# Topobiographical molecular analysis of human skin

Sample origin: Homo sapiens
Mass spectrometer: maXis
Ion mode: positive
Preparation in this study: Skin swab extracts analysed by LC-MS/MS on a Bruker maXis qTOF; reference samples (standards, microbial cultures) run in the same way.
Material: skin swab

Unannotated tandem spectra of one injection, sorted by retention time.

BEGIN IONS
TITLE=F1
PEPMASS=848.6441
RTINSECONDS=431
132.0756 50
133.0852 48
153.1297 48
155.1017 44
161.0580 58
236.1055 50
309.2006 52
317.7188 44
337.9946 44
471.9593 60
492.3102 44
520.6479 44
565.3738 52
625.9800 56
808.0096 86
831.6083 100
832.6016 58
842.7294 52
END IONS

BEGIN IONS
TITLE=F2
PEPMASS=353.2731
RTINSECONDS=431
99.0661 36
122.9708 34
126.0477 36
152.0197 34
217.0365 100
219.0281 55
223.1045 38
243.0849 42
245.0417 36
309.1377 64
311.1404 39
313.1764 95
314.1874 34
314.2236 33
314.2941 36
332.1536 33
335.2916 34
351.2466 48
END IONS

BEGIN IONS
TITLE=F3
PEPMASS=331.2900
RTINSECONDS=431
93.0708 9
95.0855 10
105.0351 15
109.0993 15
122.0444 10
137.1317 14
149.0580 32
194.8790 10
201.1596 8
209.1613 10
239.2365 59
240.0197 10
240.2471 10
257.2448 31
295.1937 10
313.2734 100
314.2774 22
314.3117 10
END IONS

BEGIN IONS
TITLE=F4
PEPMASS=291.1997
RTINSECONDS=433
103.0524 4
118.0419 8
133.0648 18
161.0596 100
162.0624 10
179.0701 50
180.0724 6
END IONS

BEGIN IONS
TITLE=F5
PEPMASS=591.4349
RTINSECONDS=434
131.0841 3
146.0915 4
163.1453 4
177.1122 4
188.1012 6
221.1401 4
304.2596 8
411.3609 100
412.3647 28
413.3650 5
429.3718 11
430.3736 3
END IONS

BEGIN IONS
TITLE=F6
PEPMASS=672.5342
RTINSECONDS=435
133.0841 19
146.0931 12
155.0980 5
177.1095 17
188.1030 6
210.1151 8
221.1369 14
243.1519 5
254.1445 7
283.1772 5
285.2789 8
329.3063 6
353.2099 5
460.2882 8
655.4979 27
656.4971 10
657.4979 11
672.5255 100
END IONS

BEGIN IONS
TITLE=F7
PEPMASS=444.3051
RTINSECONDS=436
133.0852 6
151.0978 25
169.0215 7
188.1113 6
197.2285 7
238.2090 7
285.2728 4
300.6811 8
347.3147 100
348.3159 30
349.3225 5
364.3425 10
365.3445 7
396.3465 6
409.2958 6
427.3197 6
441.3152 6
442.2457 6
END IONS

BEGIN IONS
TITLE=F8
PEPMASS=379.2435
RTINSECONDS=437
105.0325 8
157.0265 4
177.0695 12
203.0718 12
204.0798 18
205.0811 7
232.0752 33
233.0809 9
250.0858 100
251.0893 22
END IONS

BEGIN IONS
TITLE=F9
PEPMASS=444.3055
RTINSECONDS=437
133.0879 5
135.0834 5
147.0504 5
151.0954 14
158.1346 4
167.1089 5
196.2106 5
197.2200 5
241.2440 5
347.3145 100
348.3155 18
349.3215 10
369.2498 5
370.0563 5
384.1988 8
385.1953 6
386.2157 5
441.3206 5
END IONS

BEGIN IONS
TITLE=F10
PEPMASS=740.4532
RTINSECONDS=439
105.0316 4
203.0725 4
204.0799 27
205.0855 4
232.0756 90
233.0793 18
250.0848 100
251.0893 22
280.0658 6
362.2101 30
363.2150 8
379.2379 28
380.2391 9
384.1928 94
402.2025 6
561.7844 8
562.2869 14
737.2924 5
END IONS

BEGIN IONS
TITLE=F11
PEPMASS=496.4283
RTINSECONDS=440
111.1166 3
133.0853 19
177.1113 13
197.2242 4
221.1379 5
239.1518 4
241.2526 7
265.1651 5
283.1765 13
284.1810 3
285.2787 13
286.2819 4
311.2908 4
329.3038 4
435.3633 4
479.3929 100
480.3970 24
481.3982 9
END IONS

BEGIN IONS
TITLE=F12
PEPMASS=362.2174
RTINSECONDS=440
105.0319 13
109.1013 6
163.0762 14
164.0788 9
176.0590 16
177.0674 7
178.0744 6
202.0634 7
203.0723 43
204.0795 33
204.1141 6
207.0931 8
232.0747 100
233.0783 9
233.1604 6
250.0854 85
251.0874 20
337.2048 8
END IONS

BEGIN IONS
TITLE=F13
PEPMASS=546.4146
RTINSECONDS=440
146.1140 47
177.1157 47
199.1287 45
201.1059 41
246.1476 59
247.0905 43
255.2288 39
283.2623 100
291.1562 53
306.1629 41
345.0560 39
379.2262 43
435.2461 45
454.9972 39
489.7853 55
502.2318 43
528.3835 45
535.8499 51
END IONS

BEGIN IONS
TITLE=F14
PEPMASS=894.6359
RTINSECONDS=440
124.0822 42
155.1040 44
215.1633 47
232.1385 41
299.0317 42
311.3037 70
349.2790 50
519.0881 41
774.8430 47
786.7315 45
817.7297 42
821.5206 44
851.5684 100
852.5566 48
853.5825 42
863.7396 42
890.6606 77
891.6582 71
END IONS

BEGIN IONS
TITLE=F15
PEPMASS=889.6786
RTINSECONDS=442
102.0686 48
117.0911 62
157.1221 100
159.1376 43
215.1666 51
233.0663 39
273.2025 51
311.3002 48
314.2410 41
331.2387 56
349.2753 49
515.2735 56
516.2429 46
665.7956 48
748.5499 39
827.8753 44
871.6351 82
880.9094 41
END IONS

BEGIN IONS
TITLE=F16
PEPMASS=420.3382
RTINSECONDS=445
149.0204 6
159.1186 6
171.1372 100
172.1379 31
172.1685 9
173.1481 6
197.9157 6
215.0883 7
289.2933 7
313.2066 5
339.2878 16
358.1851 6
381.8518 8
383.2945 7
399.3201 6
401.1816 7
409.2618 7
418.3336 5
END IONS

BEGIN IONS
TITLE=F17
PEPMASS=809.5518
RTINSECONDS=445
117.0901 77
177.1184 65
198.0948 65
221.1131 90
285.0683 81
295.6890 65
311.2895 65
323.8431 65
397.1974 74
498.3185 94
505.2169 74
603.8636 71
653.3675 68
727.4538 77
744.6710 100
772.4816 68
792.2283 68
797.2278 77
END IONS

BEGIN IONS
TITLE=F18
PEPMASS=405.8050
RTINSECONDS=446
130.9993 63
154.0732 36
173.1520 93
193.1425 39
203.1105 100
213.0724 45
214.1519 36
241.1913 34
251.0442 97
261.1547 37
271.1212 64
289.1274 46
307.1486 36
329.1562 40
349.2604 36
391.3382 67
394.2746 39
394.8070 40
END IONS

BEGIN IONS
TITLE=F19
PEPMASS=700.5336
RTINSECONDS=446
102.0674 18
113.0586 12
117.0914 15
124.0804 16
133.0857 100
146.0941 30
155.0997 16
168.1064 30
173.1527 18
177.1118 88
190.1208 22
199.1258 45
210.1132 12
221.1390 69
243.1519 42
265.1657 24
331.1981 12
378.3014 12
END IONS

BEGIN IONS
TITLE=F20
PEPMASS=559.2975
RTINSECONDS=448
124.0800 52
133.0823 98
142.9382 100
146.0948 46
156.1855 46
177.1132 42
188.0974 44
193.0486 60
199.1293 44
259.1729 63
265.1604 67
309.1969 44
324.1831 63
391.2827 46
455.3350 50
480.4217 56
507.5003 79
549.8855 60
END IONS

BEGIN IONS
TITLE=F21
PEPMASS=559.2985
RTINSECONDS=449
89.0583 45
102.0665 80
124.0790 72
133.0846 77
139.8878 38
142.9368 37
146.0932 92
155.1016 40
157.0838 38
159.0685 40
177.1144 100
198.1116 38
199.1251 70
221.1369 83
232.1294 38
287.6826 42
307.1761 37
435.3499 38
END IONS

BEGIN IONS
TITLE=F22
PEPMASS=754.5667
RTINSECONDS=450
115.1101 29
133.0846 17
173.1510 38
231.1926 13
233.1747 23
234.1815 13
283.2629 100
365.1405 19
484.6902 14
669.3862 12
679.7912 14
709.5056 14
711.9528 17
716.7155 14
751.5739 94
751.7371 13
752.0710 89
752.5770 59
END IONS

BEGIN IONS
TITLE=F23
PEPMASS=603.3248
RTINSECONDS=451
100.9887 39
133.0277 51
142.9338 72
149.0120 39
151.0332 64
177.1112 57
199.1202 36
221.0746 41
237.0746 43
239.0879 72
307.9081 36
380.7686 46
479.3254 48
483.3645 100
514.6628 39
523.3629 57
524.4429 46
568.4786 38
END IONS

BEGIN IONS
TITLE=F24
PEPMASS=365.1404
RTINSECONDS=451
151.1041 8
172.9572 9
185.0098 10
218.0404 8
225.0387 9
254.2577 15
255.2573 9
271.1114 8
363.2628 7
365.1353 100
END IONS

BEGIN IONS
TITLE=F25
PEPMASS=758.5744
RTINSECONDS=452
134.9608 15
173.1523 13
231.1187 12
244.1769 13
283.2616 100
300.8668 14
302.7180 12
365.1398 13
367.1550 12
372.2545 12
741.5310 51
742.5375 18
743.5332 25
755.0503 24
755.5281 17
756.0411 36
756.5335 54
757.0339 16
END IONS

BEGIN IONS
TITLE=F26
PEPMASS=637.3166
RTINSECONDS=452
133.0856 77
146.0940 24
155.0990 20
161.1166 18
166.0898 20
168.1036 33
177.1097 100
188.1013 41
199.1243 32
210.1143 30
212.1369 19
221.1376 87
232.1283 26
254.1417 18
265.1635 36
279.8191 19
337.0177 19
355.7878 19
END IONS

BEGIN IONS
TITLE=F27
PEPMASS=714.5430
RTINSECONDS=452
221.1400 13
222.1312 8
230.1495 9
241.2005 8
283.2626 100
284.2649 41
285.2730 11
377.9958 9
408.8596 8
463.2486 10
550.0530 8
697.5082 18
698.5149 10
699.5170 9
711.5157 13
711.9973 23
712.4475 10
714.5335 100
END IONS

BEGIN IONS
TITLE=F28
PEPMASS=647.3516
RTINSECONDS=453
117.0907 49
124.0788 47
133.0844 89
155.1000 33
177.1105 61
178.1152 38
199.1255 54
210.1158 58
221.1382 100
232.1276 48
243.1482 35
254.1408 31
265.1620 44
309.1891 41
314.2446 31
341.3421 32
404.9654 23
527.3882 61
END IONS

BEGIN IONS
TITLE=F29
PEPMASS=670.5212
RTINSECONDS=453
183.0867 5
199.1258 8
283.2625 100
284.2663 8
339.1795 5
358.7653 6
402.2852 5
422.3315 5
446.3322 5
460.3519 6
543.8179 6
545.4017 11
589.4273 12
590.4167 7
653.4756 23
654.4852 14
659.3215 5
667.8385 5
END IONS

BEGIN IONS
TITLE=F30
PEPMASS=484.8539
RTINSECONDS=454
117.0897 30
157.1233 21
158.1305 10
174.9764 10
177.1183 16
193.1453 11
206.1375 16
215.1605 12
235.1571 30
289.1277 13
291.2245 16
293.1988 11
447.3376 10
473.8572 30
474.3526 25
476.3320 100
476.8335 24
482.3654 20
END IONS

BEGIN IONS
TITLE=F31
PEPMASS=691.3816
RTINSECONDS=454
102.0665 14
117.0858 13
173.1063 15
193.0458 15
221.1348 33
311.2454 13
358.3288 16
442.5142 13
571.4181 100
572.4224 59
589.4033 17
602.9066 14
603.2971 17
620.0147 15
680.9684 16
681.4825 34
687.5030 17
689.4913 35
END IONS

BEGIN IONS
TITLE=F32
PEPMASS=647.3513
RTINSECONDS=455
102.0686 41
146.0924 41
177.1087 56
199.1209 44
207.1132 41
243.1498 39
283.1047 38
295.6993 39
300.6911 45
367.1856 41
391.2772 59
429.2897 38
478.0078 39
527.3916 100
528.3923 47
567.4412 80
568.4349 59
634.1639 39
END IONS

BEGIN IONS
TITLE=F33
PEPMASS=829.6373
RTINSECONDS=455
115.1115 48
117.0900 15
159.1351 10
173.1526 100
174.1557 15
175.1340 13
189.1433 7
231.1941 77
233.1731 15
249.2048 6
289.2365 11
290.2411 8
291.2157 8
291.2426 10
347.2718 6
348.2860 8
692.3682 9
829.6277 21
END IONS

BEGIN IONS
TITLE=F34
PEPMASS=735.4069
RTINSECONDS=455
115.1099 20
117.0932 20
133.0862 36
166.0901 25
173.1494 49
177.1112 32
194.1358 20
210.1147 25
221.1348 20
233.1754 30
399.8211 22
427.7712 20
571.4145 24
615.4440 100
616.4431 34
634.4491 23
730.9837 33
733.4990 22
END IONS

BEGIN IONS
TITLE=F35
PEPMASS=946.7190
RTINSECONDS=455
99.0799 44
115.0723 52
135.0765 42
157.1228 71
213.1364 44
215.1610 83
216.1599 42
223.1104 48
234.1786 52
273.2075 100
274.2074 42
299.8610 60
331.2467 65
823.3854 44
848.6420 67
853.5779 46
909.6174 46
917.4775 50
END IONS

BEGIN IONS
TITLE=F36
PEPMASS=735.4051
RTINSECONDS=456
117.0922 39
133.0841 52
173.1532 22
175.1288 18
177.1127 54
233.1710 43
254.1405 20
284.1327 19
287.1703 20
351.2885 19
391.2212 20
615.4459 100
616.4434 32
634.4579 20
635.4500 31
730.9793 17
731.9708 29
732.2314 22
END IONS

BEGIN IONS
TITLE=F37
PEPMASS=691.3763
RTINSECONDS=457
99.0443 9
142.9471 9
229.1433 9
239.0841 15
323.2603 8
351.2931 8
365.1339 27
365.3099 9
381.3004 10
485.3033 9
536.3564 10
571.4186 39
572.4214 19
589.4188 9
590.4341 22
611.4711 10
689.4933 12
691.3667 100
END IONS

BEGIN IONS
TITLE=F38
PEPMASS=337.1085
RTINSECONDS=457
201.1144 10
257.2516 9
285.2564 8
285.7133 9
294.2311 10
295.1856 10
312.2371 9
313.2057 11
335.3043 10
337.1037 100
END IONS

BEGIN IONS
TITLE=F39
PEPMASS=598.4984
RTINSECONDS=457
111.1166 10
133.0863 48
175.1324 13
177.1128 28
188.1029 18
233.1740 13
262.1903 13
265.1655 28
299.2939 25
301.2085 10
343.3187 37
366.2339 11
371.2283 32
372.2291 16
581.4630 100
582.4628 37
583.4641 11
592.9183 14
END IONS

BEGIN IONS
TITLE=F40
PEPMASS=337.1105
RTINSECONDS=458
169.1945 83
257.2479 91
295.2482 100
301.2016 87
313.2174 78
314.2199 96
319.3082 83
335.3140 83
END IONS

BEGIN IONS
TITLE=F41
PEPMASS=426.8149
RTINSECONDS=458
115.1113 42
117.0909 23
173.1525 100
174.1503 15
185.1328 18
214.1539 46
231.1927 39
233.1748 22
243.1738 43
249.2013 20
251.1842 12
289.2379 18
291.2152 11
301.2145 17
369.2556 20
397.2886 11
405.3292 11
415.3133 13
END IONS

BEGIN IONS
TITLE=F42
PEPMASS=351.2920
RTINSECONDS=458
97.0990 35
128.9841 37
151.0943 44
249.1511 33
296.1917 42
318.7505 40
331.2781 28
331.3044 100
333.1867 33
349.1601 35
349.2672 23
END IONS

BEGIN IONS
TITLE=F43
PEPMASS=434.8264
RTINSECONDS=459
115.1119 28
173.1543 75
174.0886 25
203.1108 25
214.1529 47
231.1906 36
243.1717 23
272.1978 26
339.2859 56
347.1695 21
355.2598 19
419.2454 54
423.8300 70
424.3274 30
424.8305 32
426.3074 100
426.8031 43
427.3042 43
END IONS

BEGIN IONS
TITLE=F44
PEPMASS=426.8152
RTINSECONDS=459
115.1116 69
116.1135 16
117.0910 43
173.1542 100
174.1537 23
185.1337 41
193.1416 16
214.1542 58
231.1929 55
232.1982 16
233.1770 28
243.1750 21
272.1976 18
289.2364 23
292.2168 16
371.2411 28
407.3004 16
415.8186 16
END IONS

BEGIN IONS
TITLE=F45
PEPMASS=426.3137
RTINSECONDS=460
115.1120 55
116.1125 11
117.0918 27
173.1533 100
174.1546 15
175.1313 34
185.1337 28
214.1545 85
215.1221 11
231.1954 39
233.1728 21
243.1762 26
272.1987 15
289.2355 25
291.2144 32
347.2816 13
349.2569 11
415.3170 12
END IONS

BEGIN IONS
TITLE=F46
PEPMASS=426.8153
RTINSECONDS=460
115.1121 76
116.1147 24
117.0908 41
173.1534 100
174.1521 23
175.1309 31
185.1363 33
214.1544 96
231.1951 76
233.1714 60
243.1737 51
272.1924 37
289.2383 36
301.2188 27
301.7173 22
311.2147 22
347.2751 43
423.8264 26
END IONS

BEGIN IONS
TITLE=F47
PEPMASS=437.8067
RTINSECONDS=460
115.1115 37
169.1092 16
173.1535 34
193.1425 17
214.1526 21
231.1922 29
243.1755 23
339.2865 100
355.2588 28
359.7716 13
419.2432 64
426.3021 23
426.8112 29
427.3087 37
427.8147 19
434.7899 40
435.2943 31
436.2874 13
END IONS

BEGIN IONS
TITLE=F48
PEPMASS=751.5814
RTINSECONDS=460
115.1112 18
117.0891 13
141.1226 5
148.0356 4
173.1528 14
175.1360 8
233.1744 7
327.7608 5
366.2604 5
371.2389 5
384.3111 5
387.2594 5
437.3059 7
545.3724 5
555.2958 5
743.0566 5
748.5009 6
751.5717 100
END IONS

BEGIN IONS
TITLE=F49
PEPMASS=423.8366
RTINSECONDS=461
115.1126 59
117.0908 27
173.1523 100
174.1529 17
175.1315 15
185.1328 24
195.1216 26
214.1542 33
231.1956 57
233.1761 22
243.1756 22
269.7209 17
289.2384 16
291.2153 15
347.2748 17
405.3567 92
406.3568 38
423.8322 15
END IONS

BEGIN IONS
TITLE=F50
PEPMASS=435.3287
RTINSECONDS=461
115.1114 22
173.1524 91
174.1532 15
185.1338 27
203.1146 19
214.1566 58
215.1550 20
243.1734 61
307.1448 24
339.2869 35
347.1733 33
355.2543 20
405.2237 15
419.2423 67
420.2482 16
423.8215 31
426.3073 100
426.8070 55
END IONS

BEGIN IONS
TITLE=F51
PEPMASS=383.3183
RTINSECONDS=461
147.9970 57
179.1776 50
277.0757 48
313.1917 50
324.3156 43
337.3843 55
347.2496 45
381.1530 48
381.2728 100
END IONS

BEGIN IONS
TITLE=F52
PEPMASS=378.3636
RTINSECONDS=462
107.0695 5
117.0901 5
133.0854 21
141.1649 5
151.0956 100
152.1001 20
153.1025 6
155.0372 5
155.1784 5
211.2412 7
227.2422 5
234.0873 5
241.1019 6
299.2957 8
361.3305 53
362.3318 11
363.3241 6
368.1617 6
END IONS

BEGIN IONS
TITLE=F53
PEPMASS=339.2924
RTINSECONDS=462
161.1313 12
169.1868 12
299.3000 12
336.8842 12
337.1044 100
END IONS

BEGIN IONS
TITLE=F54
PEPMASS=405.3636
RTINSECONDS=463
97.1015 7
103.0774 10
107.0705 24
111.1136 7
115.0532 8
125.1395 9
133.0850 44
151.0947 24
153.1075 8
177.1118 9
178.1147 8
195.1222 100
196.1287 14
217.0456 8
285.2818 8
299.2971 9
361.3361 14
362.3332 7
END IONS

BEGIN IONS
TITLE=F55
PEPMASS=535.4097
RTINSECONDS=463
93.0726 21
127.1483 23
131.1632 19
133.0843 32
144.0737 22
169.0886 19
188.1002 23
244.9016 19
283.2688 18
296.1885 21
461.8765 20
503.7436 20
509.1798 20
526.8896 96
527.3853 100
529.3615 30
530.3737 47
533.3816 28
END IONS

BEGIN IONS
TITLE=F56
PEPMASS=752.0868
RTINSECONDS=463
115.1126 48
117.0900 100
159.1312 15
173.1529 81
174.1526 23
175.1318 24
231.1965 36
233.1743 20
318.2966 15
383.3149 17
385.7939 15
427.3015 17
662.9057 15
735.5184 18
743.0563 34
743.5532 21
746.0440 17
750.3272 17
END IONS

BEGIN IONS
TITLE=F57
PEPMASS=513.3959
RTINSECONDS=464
116.0806 26
133.0845 27
157.1225 30
164.1026 22
177.1144 35
215.1700 26
392.7444 49
502.8727 57
503.3738 60
504.8724 74
505.3740 100
505.8660 45
506.3781 33
507.3463 72
507.8507 28
510.0136 31
511.3473 28
511.3854 43
END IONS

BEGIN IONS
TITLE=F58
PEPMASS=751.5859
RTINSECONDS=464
115.1127 40
117.0908 88
173.1532 100
174.1602 25
175.1329 46
192.0995 21
231.1909 25
233.1746 60
309.2318 20
339.2812 57
340.2871 24
429.2850 26
437.2977 31
445.3104 22
683.4766 21
685.9894 20
743.5658 45
747.5113 20
END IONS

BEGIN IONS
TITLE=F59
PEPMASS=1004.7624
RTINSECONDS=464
115.0744 5
133.0851 5
157.1238 7
159.1362 7
215.1612 17
273.9933 5
331.2353 5
332.9799 5
407.3120 5
657.4649 5
906.0528 5
913.5849 6
920.9069 6
949.5799 5
967.6429 7
1001.2796 5
1002.9425 5
1004.7477 100
END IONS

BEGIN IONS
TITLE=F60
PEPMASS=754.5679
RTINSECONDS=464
101.0228 4
115.1099 10
117.0905 12
173.1536 18
231.1939 4
291.2155 5
339.2841 9
347.2781 6
371.2312 3
427.3047 4
435.3101 4
743.0541 5
743.5661 8
744.5870 4
751.3539 4
751.5712 100
752.0750 94
752.5757 53
END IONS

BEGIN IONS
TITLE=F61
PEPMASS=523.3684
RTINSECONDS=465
109.1033 34
110.1108 34
119.0820 35
122.0728 37
125.0963 35
133.0885 37
173.1272 37
199.1455 37
208.2391 37
210.9274 42
281.2444 40
284.1392 35
309.2806 95
327.2328 34
507.4251 100
509.7852 34
516.4279 44
521.3439 77
END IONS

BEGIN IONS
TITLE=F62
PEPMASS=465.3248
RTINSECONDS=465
127.0384 7
156.9766 6
161.1257 7
165.9722 7
173.1586 6
231.2003 6
243.1684 8
259.9768 6
299.1313 6
381.2032 9
382.1704 9
383.3138 21
429.2854 6
438.1085 7
445.3793 6
463.3121 9
463.3514 10
465.3188 100
END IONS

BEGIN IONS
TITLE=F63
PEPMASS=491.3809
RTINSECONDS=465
102.0658 20
117.0900 34
123.0831 20
155.0966 20
157.1198 42
175.1324 50
233.1766 34
311.2628 21
313.3111 22
357.3283 18
362.7203 28
457.3654 26
482.8592 100
483.3586 82
483.8596 31
485.3394 79
485.8438 49
489.3592 44
END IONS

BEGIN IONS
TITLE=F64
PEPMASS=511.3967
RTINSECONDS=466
117.0914 10
157.1217 39
175.1330 10
177.1206 14
215.1647 16
233.1745 14
235.1574 11
251.1793 10
291.2184 10
451.3534 11
502.8763 100
503.3807 54
503.8775 32
504.3746 14
505.3532 36
505.8607 16
509.2337 11
511.3908 70
END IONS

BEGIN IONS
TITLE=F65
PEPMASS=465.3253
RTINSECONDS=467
135.1181 50
135.9560 46
168.1179 52
170.1995 48
178.0935 48
187.1253 65
202.0431 56
203.1921 46
223.0628 50
239.1487 54
243.1499 46
337.1726 48
353.2065 65
383.3156 73
407.3378 67
459.2951 62
463.3231 100
463.8098 58
END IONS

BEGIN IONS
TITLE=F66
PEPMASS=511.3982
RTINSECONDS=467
117.0910 16
157.1217 60
158.1255 14
206.1353 12
215.1655 18
233.1770 19
235.1636 14
273.1724 11
290.7227 29
322.2210 11
390.2950 9
502.8732 100
503.3776 47
503.8753 31
504.3833 14
505.3507 61
505.8573 27
508.6866 11
END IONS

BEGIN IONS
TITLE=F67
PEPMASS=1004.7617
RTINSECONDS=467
115.0745 27
157.1223 100
166.9856 25
211.0748 25
215.1630 81
255.2385 30
273.2080 51
291.2143 21
389.2866 26
457.3712 30
490.3050 29
493.3517 25
540.3329 26
542.3822 26
835.5647 25
987.7223 71
988.6902 18
1001.6381 22
END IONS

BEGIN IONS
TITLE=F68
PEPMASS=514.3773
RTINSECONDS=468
99.0799 29
117.0872 33
157.1209 46
206.1423 31
215.1613 23
245.1388 37
273.2017 26
293.2039 34
313.2680 30
319.7526 26
331.2465 24
483.3641 24
502.8729 100
503.3768 86
505.3544 38
505.8532 33
511.3878 50
511.8863 34
END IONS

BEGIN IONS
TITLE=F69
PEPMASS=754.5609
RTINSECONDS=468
115.1116 13
116.1150 4
117.0907 8
173.1512 17
176.1370 4
231.1951 9
233.1714 7
366.2874 4
369.2638 4
385.8017 4
407.3055 5
743.0627 11
744.0666 5
750.4814 4
751.5731 90
752.0757 100
752.5781 78
754.5516 69
END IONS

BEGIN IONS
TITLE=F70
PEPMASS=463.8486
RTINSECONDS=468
115.1106 26
173.1531 44
185.1367 14
214.1553 45
231.1956 14
243.1739 26
244.1787 15
269.7173 20
272.1980 18
272.6965 15
301.2130 20
383.3126 14
444.3395 12
452.8485 19
455.3267 100
455.8301 88
456.3289 20
461.8591 13
END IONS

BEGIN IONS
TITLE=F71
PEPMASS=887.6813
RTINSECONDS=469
101.0963 7
115.0757 6
115.1112 29
117.0905 7
159.1385 10
173.1531 100
174.1569 13
175.1320 9
231.1943 53
232.2027 7
233.1742 14
249.2049 11
289.2368 28
347.2768 10
348.2855 7
463.3582 5
523.3776 6
887.6698 12
END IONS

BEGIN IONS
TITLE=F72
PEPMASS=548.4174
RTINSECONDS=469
102.0666 23
111.1145 25
131.1040 39
141.1132 35
177.1123 43
210.1140 25
222.1533 30
394.1997 28
408.2370 26
415.2565 30
415.2849 29
539.4827 25
539.8906 91
540.3929 100
540.8975 46
542.3654 37
542.8884 40
545.3763 28
END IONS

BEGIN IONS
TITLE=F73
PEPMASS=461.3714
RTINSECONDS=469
115.1109 32
117.0899 16
173.1520 54
214.1536 41
231.1909 17
233.1765 18
243.1765 17
272.1968 21
289.2348 15
313.2740 16
359.2665 21
361.3299 19
383.3118 35
444.3309 17
452.8508 60
453.3537 64
455.3293 100
455.8268 43
END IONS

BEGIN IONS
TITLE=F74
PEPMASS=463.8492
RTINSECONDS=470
115.1112 46
117.0891 13
173.1534 54
175.1324 11
185.1338 16
214.1556 45
231.1936 18
243.1759 27
269.7148 11
272.1951 22
301.2165 22
383.3132 35
452.8487 24
453.3506 20
453.8543 12
455.3271 100
455.8311 60
456.3295 14
END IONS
